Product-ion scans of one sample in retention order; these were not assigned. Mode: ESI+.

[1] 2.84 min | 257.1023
        Mass     Relative
     87.0445          323
    146.0432          685
    147.0386         1000
    160.0477          740
    161.0640          795
    168.0592          307
    168.0731          347
    174.0700          512
    181.0605          504
    182.0556          488
    183.0727          977
    189.0430          457
    204.0700          433
    205.0197          315
    205.0890          417
    207.0552          370
    221.0774          307
    233.0744          465
    234.0931          583
    235.0939          535
    248.0277          323
    249.0410          614

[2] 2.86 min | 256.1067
        Mass     Relative
    138.0317          157
    143.9957           88
    146.0393           80
    147.0384          168
    152.0549           85
    161.0662          144
    163.0615           90
    169.0702           93
    182.0579           72
    183.0765          319
    183.9688          111
    189.0506           75
    191.0646           98
    196.0862          304
    203.0733          152
    205.0915          418
    207.0697           75
    210.9756          186
    233.0719          103
    234.0898          198
    239.1492           80
    256.1055         1000

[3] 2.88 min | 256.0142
        Mass     Relative
     89.0610           12
    159.0869           16
    161.0585           13
    165.0205           13
    168.0516           18
    171.9761           18
    183.0785           11
    186.9850           16
    188.9797           23
    192.0280           12
    195.0399           13
    197.0541           12
    198.9857           14
    201.1043           15
    207.0768           12
    210.9801           29
    213.9715           13
    213.9936           10
    220.0314           12
    234.0941           16
    254.1345           11
    256.0140         1000

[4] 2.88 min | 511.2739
        Mass     Relative
    147.0978           16
    258.0078           21
    285.1788           15
    312.1911           15
    393.2058           19
    407.0752           17
    411.1456           17
    451.2138          125
    452.2300           23
    508.7142           15
    509.2195          502
    511.2718         1000

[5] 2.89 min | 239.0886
        Mass     Relative
     89.0632           70
    138.1012          114
    190.9648           45
    236.0810           70
    237.1320           61
    239.0875         1000

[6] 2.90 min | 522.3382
        Mass     Relative
     89.0608          312
    133.0859          359
    177.1116          204
    221.1378           67
    265.1646           47
    309.1902           32
    503.3060         1000
    504.3095          231
    505.3126           57
    520.3324          937
    522.3381           54

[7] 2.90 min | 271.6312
        Mass     Relative
    145.0180          139
    161.0667          282
    163.0263          153
    174.0719           79
    181.0378          131
    183.0780          192
    189.0425          162
    193.0635           34
    196.0861           33
    205.0900          228
    207.0537          310
    218.0970          106
    225.0653           82
    227.1046          291
    233.0696          343
    249.1177         1000
    251.0798          459
    252.0797           50

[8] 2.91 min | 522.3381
        Mass     Relative
     89.0605          338
    133.0859          359
    177.1118          211
    221.1377           85
    265.1633           46
    271.1293           69
    309.1895           34
    459.2805           34
    503.3063         1000
    504.3095          245
    505.3118           55
    520.3328          964
    522.3389           51

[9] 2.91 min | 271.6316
        Mass     Relative
     89.0599           87
    139.0513          117
    145.0185          127
    161.0648          208
    163.0287          159
    174.0718          160
    181.0368           82
    183.0764          179
    189.0444          224
    196.0853          158
    205.0901          208
    207.0540          374
    218.1015           86
    225.0646           98
    227.1043          340
    233.0680          239
    249.1174         1000
    250.1203           54
    251.0797          470

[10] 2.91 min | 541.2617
        Mass     Relative
    321.1078            8
    481.2687           11
    538.1570            7
    539.2667          233
    541.2631         1000

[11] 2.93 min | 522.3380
        Mass     Relative
     89.0608          396
    133.0858          423
    177.1116          220
    221.1374           68
    265.1633           40
    503.3064         1000
    504.3096          232
    505.3119           49
    520.3326          916
    522.3385           51

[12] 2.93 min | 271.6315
        Mass     Relative
    126.0441           78
    139.0517          160
    145.0206          204
    156.0173           77
    161.0661          239
    163.0280          216
    174.0695           91
    181.0364          150
    183.0777          425
    189.0430          432
    196.0825          160
    205.0915          183
    207.0530          319
    218.1009          132
    227.1042          751
    233.0681          310
    240.1151           91
    249.0908          112
    249.1177         1000
    251.0788          528
    252.0760           92
    262.7667          112

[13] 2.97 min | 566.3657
        Mass     Relative
     87.0454           32
     89.0606          338
    133.0857          322
    177.1119          145
    221.1368           37
    547.3321          654
    548.3350          164
    549.3396           41
    564.3587         1000
    566.3659           55

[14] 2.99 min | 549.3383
        Mass     Relative
     87.0451           58
     89.0607          625
    131.0699           39
    133.0859          839
    134.0888           58
    175.0956           50
    177.1117          550
    178.1151           51
    221.1377          188
    265.1638          102
    283.1740           37
    309.1901           68
    327.1993           41
    353.2163           54
    459.2793           46
    503.3048           57
    547.3323         1000
    549.3383           70

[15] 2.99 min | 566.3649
        Mass     Relative
     89.0608          347
    133.0861          333
    177.1117          153
    221.1378           53
    547.3322          651
    548.3359          161
    549.3383           42
    564.3594         1000
    566.3646           55

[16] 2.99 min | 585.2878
        Mass     Relative
    433.6596            5
    481.2583            6
    583.2938           60
    585.2863         1000

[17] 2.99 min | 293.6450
        Mass     Relative
     89.0596           96
    139.0495           88
    145.0179          143
    161.0643          211
    163.0275          175
    174.0741          232
    181.0376          108
    183.0771          247
    189.0437          292
    196.0848          231
    205.0915          242
    207.0537          460
    218.0988          120
    227.1054          248
    233.0679          341
    240.1130          122
    249.1182          347
    251.0794          474
    262.1270           68
    271.1295         1000
    272.1318          102
    277.0962          484

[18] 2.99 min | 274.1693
        Mass     Relative
     80.0560           91
     89.0602         1000
     90.0633           96
    102.0673          304
    107.0695           89
    111.0728           67
    117.0906           37
    124.0622           44
    124.0788           89
    133.0859          533
    134.0920           76
    142.0949           65
    146.0882          154
    151.0973           91
    155.1015          231
    177.1120          151
    186.9300           41
    199.1295           47
    221.1360           63
    223.0863           39
    229.9651           44
    274.1713           44

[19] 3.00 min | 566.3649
        Mass     Relative
     89.0607          226
    133.0858          245
    177.1118          132
    221.1376           56
    547.3325          666
    548.3356          166
    549.3372           38
    564.3589         1000
    566.3638           60

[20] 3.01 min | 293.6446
        Mass     Relative
     89.0598          141
    139.0538          112
    145.0167          119
    148.0555           55
    161.0656          246
    163.0269          347
    181.0374           87
    183.0821           59
    189.0437          181
    196.0876          122
    205.0925          112
    207.0544          502
    218.1018          124
    227.1031          226
    233.0684          321
    240.1114          142
    249.1152          258
    251.0797          510
    255.0704           98
    271.1297         1000
    277.0956          523
    278.0952           78

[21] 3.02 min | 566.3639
        Mass     Relative
     89.0608          291
    133.0858          346
    177.1116          176
    221.1378           49
    547.3325          646
    548.3350          162
    549.3387           39
    564.3586         1000
    566.3653           64

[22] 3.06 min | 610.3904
        Mass     Relative
     89.0608          222
    133.0858          236
    177.1115          101
    221.1378           33
    591.3587          459
    592.3618          126
    608.3851         1000
    610.3907           72

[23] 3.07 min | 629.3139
        Mass     Relative
    104.0464            6
    315.1595           46
    315.6634           30
    317.6621            6
    573.5132            8
    574.7695            8
    599.9890            5
    627.2519            6
    627.3176           42
    629.3142         1000

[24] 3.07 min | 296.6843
        Mass     Relative
     80.0557          126
     87.0456           49
     89.0607          900
    102.0684          254
    111.0743           46
    124.0820          285
    133.0855         1000
    134.0893           45
    146.0932          103
    155.0990          186
    164.1038           55
    177.1116          372
    199.1264           40
    221.1367           55

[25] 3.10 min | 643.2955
        Mass     Relative
    196.0771           50
    251.0823           61
    313.1116           44
    322.9304           46
    323.1475           54
    353.1605           48
    367.9938           46
    412.4730           46
    444.8135           55
    446.0649           48
    478.0453           55
    484.2013           80
    494.1360           48
    520.3256           52
    524.7744           59
    548.3406           61
    591.3734           59
    595.9875           50
    602.0149           67
    641.0046          216
    641.2907           67
    643.2982         1000

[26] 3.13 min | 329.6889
        Mass     Relative
     89.0610         1000
     90.0646           75
    133.0856          507
    134.0904           45
    144.0770          557
    166.0906          612
    173.0806           31
    175.1003           37
    177.1115          222
    188.1035          240
    210.1150          115
    221.1376           68
    232.1341           44
    265.1662           45
    283.1718           53
    309.1917           32

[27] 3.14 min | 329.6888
        Mass     Relative
     89.0607         1000
     90.0640           32
    133.0860          563
    144.0765          577
    166.0898          547
    177.1120          245
    178.1156           31
    188.1031          202
    193.0688           31
    210.1158          112
    221.1389           92
    232.1355           51
    239.1486           35
    283.1750           66
    329.6862           58

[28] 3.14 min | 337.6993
        Mass     Relative
     89.0607         1000
    133.0854          909
    144.0766          827
    166.0891          672
    177.1107          217
    188.1029          290
    189.0433          198
    207.0538          381
    210.1150          257
    218.1000          184
    232.1269          215
    233.0686          397
    240.1121          300
    251.0786          459
    262.1219          164
    277.0956          314
    293.1430          274
    303.1109          157
    315.1566          602
    321.1196          171
    329.1857          415
    329.6883          216

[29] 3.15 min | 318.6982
        Mass     Relative
     80.0556          201
     87.0451           60
     89.0605          890
     90.0639           69
    102.0688          310
    111.0746           36
    124.0807          232
    133.0859         1000
    134.0899           55
    146.0942          132
    155.0993          305
    164.1035           42
    177.1114          496
    199.1257           63
    221.1377           89

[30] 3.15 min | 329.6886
        Mass     Relative
     89.0610         1000
    107.0684           54
    133.0861          660
    144.0764          540
    166.0901          591
    173.0778           30
    177.1133          345
    188.1031          350
    210.1165          110
    217.0992           37
    221.1331          115
    283.1744           47
    307.1797           58
    309.1906           41
    328.1744           30

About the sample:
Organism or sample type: Homo sapiens
MS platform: maXis
Study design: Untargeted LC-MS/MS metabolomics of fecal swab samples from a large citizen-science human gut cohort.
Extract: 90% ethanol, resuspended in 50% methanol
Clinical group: healthy
Material: feces
Title: AmericanGut3K dataset
Accession: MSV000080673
